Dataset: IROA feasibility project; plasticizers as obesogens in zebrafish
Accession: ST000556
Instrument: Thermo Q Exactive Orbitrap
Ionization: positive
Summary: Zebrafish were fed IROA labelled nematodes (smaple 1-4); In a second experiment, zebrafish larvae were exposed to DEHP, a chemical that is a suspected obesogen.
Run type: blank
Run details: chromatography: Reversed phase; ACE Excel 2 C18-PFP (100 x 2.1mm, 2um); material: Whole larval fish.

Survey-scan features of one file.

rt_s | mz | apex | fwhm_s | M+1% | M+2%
766 | 187.585 | 4.8e4 | 3 | - | -
766 | 225.148 | 7.5e4 | 3 | - | -
766 | 339.153 | 5.4e4 | 2 | 21 | -
766 | 111.066 | 3.6e4 | 91 | - | -
766 | 221.117 | 3.6e4 | 3 | - | -
766 | 374.164 | 3.5e4 | 3 | - | -
767 | 460.269 | 8.1e4 | 3 | 27 | -
767 | 453.166 | 6.1e4 | 3 | 37 | -
767 | 446.254 | 3.6e4 | 3 | - | -
767 | 437.193 | 2.6e5 | 3 | 27 | 7
767 | 415.212 | 1.3e5 | 3 | 27 | -
767 | 432.237 | 8.0e4 | 3 | 28 | -
767 | 334.294 | 5.3e4 | 3 | 16 | -
768 | 281.247 | 1.4e5 | 2 | 20 | -
768 | 299.256 | 1.4e5 | 3 | 20 | -
768 | 171.138 | 1.2e5 | 3 | 9 | -
768 | 153.127 | 7.0e4 | 3 | - | -
768 | 339.250 | 6.1e4 | 3 | 22 | -
768 | 197.153 | 5.4e4 | 7 | - | -
768 | 219.138 | 3.9e4 | 3 | 36 | -
768 | 297.081 | 1.9e5 | 3 | 25 | 15
768 | 223.063 | 1.5e5 | 3 | - | -
768 | 197.537 | 1.1e5 | 3 | 32 | -
768 | 332.119 | 1.1e5 | 3 | 30 | 18
768 | 315.092 | 5.9e4 | 3 | - | -
769 | 219.174 | 1.3e5 | 3 | 17 | -
769 | 367.172 | 4.9e4 | 3 | - | -
769 | 362.217 | 3.5e4 | 3 | - | -
769 | 89.506 | 7.0e4 | 3 | - | -
769 | 79.018 | 1.3e5 | 1 | - | -
770 | 183.174 | 4.7e4 | 7 | - | -
770 | 90.507 | 4.5e4 | 6 | - | -
771 | 79.018 | 1.3e5 | 1 | - | -
772 | 79.018 | 1.3e5 | 1 | - | -
772 | 353.144 | 4.5e4 | 15 | - | -
772 | 249.182 | 1.3e5 | 3 | 12 | -
772 | 244.226 | 4.7e4 | 3 | - | -
772 | 205.158 | 3.9e4 | 33 | - | -
773 | 227.200 | 1.9e5 | 3 | 15 | -
773 | 200.201 | 1.1e5 | 3 | 16 | -
773 | 89.507 | 7.4e4 | 3 | - | -
773 | 79.018 | 1.3e5 | 1 | - | -
773 | 227.128 | 1.2e5 | 3 | 16 | -
773 | 409.219 | 3.5e4 | 3 | - | -
773 | 249.109 | 8.3e4 | 3 | 14 | -
773 | 338.289 | 4.0e4 | 3 | 21 | -
774 | 227.164 | 9.3e4 | 3 | 16 | -
774 | 223.169 | 5.1e4 | 37 | - | -
774 | 110.522 | 7.1e4 | 64 | - | -
775 | 251.164 | 2.3e5 | 3 | 16 | -
775 | 288.289 | 5.6e4 | 3 | 16 | -
775 | 167.107 | 3.7e4 | 3 | - | -
775 | 231.158 | 5.5e4 | 3 | - | -
775 | 253.140 | 5.0e4 | 3 | - | -
776 | 294.262 | 1.2e5 | 3 | 17 | -
776 | 299.220 | 1.2e5 | 3 | 20 | -
776 | 79.018 | 1.2e5 | 3 | - | -
776 | 277.237 | 1.1e5 | 3 | 19 | -
776 | 528.410 | 6.3e4 | 9 | - | -
777 | 323.218 | 6.6e4 | 7 | - | -
777 | 258.279 | 1.5e5 | 3 | 19 | -
777 | 265.178 | 8.7e4 | 3 | 22 | -
778 | 334.294 | 1.4e5 | 3 | 18 | -
778 | 185.153 | 8.6e4 | 7 | 14 | -
778 | 89.507 | 6.5e4 | 1 | - | -
778 | 339.250 | 3.0e5 | 3 | 20 | -
778 | 317.268 | 2.3e5 | 2 | 21 | -
778 | 219.138 | 1.7e5 | 2 | 21 | -
779 | 263.237 | 6.4e4 | 2 | 21 | -
779 | 484.382 | 1.1e5 | 9 | 29 | -
779 | 656.491 | 4.0e4 | 5 | 49 | -
779 | 233.210 | 2.7e5 | 3 | 13 | -
779 | 250.238 | 7.3e4 | 3 | 17 | -
779 | 107.070 | 3.6e4 | 3 | - | -
779 | 89.507 | 6.9e4 | 3 | - | -
779 | 215.163 | 5.6e4 | 3 | - | -
780 | 127.111 | 4.2e4 | 3 | - | -
780 | 200.201 | 3.9e4 | 3 | - | -
780 | 286.309 | 3.6e4 | 3 | - | -
780 | 241.107 | 7.4e4 | 3 | 13 | -
781 | 233.190 | 1.1e5 | 3 | 20 | -
782 | 227.199 | 7.0e4 | 3 | 19 | -
782 | 440.358 | 1.7e5 | 9 | 23 | 6
782 | 378.213 | 5.4e4 | 2 | 18 | -
782 | 256.263 | 4.8e4 | 4 | 22 | -
783 | 281.172 | 7.7e4 | 3 | 23 | -
784 | 307.188 | 6.4e4 | 24 | - | -
784 | 401.288 | 8.6e4 | 5 | 23 | -
784 | 396.332 | 2.3e5 | 6 | 23 | 4
784 | 197.190 | 6.8e4 | 11 | 17 | -
784 | 89.507 | 6.8e4 | 1 | - | -
784 | 379.303 | 5.3e4 | 6 | 25 | -
785 | 457.203 | 3.8e4 | 3 | 30 | -
785 | 247.226 | 4.8e4 | 4 | 18 | -
786 | 179.106 | 3.0e5 | 3 | 12 | -
787 | 79.018 | 1.1e5 | 3 | - | -
787 | 252.196 | 5.0e4 | 3 | - | -
788 | 352.304 | 2.6e5 | 9 | 21 | -
788 | 335.279 | 1.3e5 | 10 | 21 | -
788 | 357.261 | 1.1e5 | 6 | 22 | -
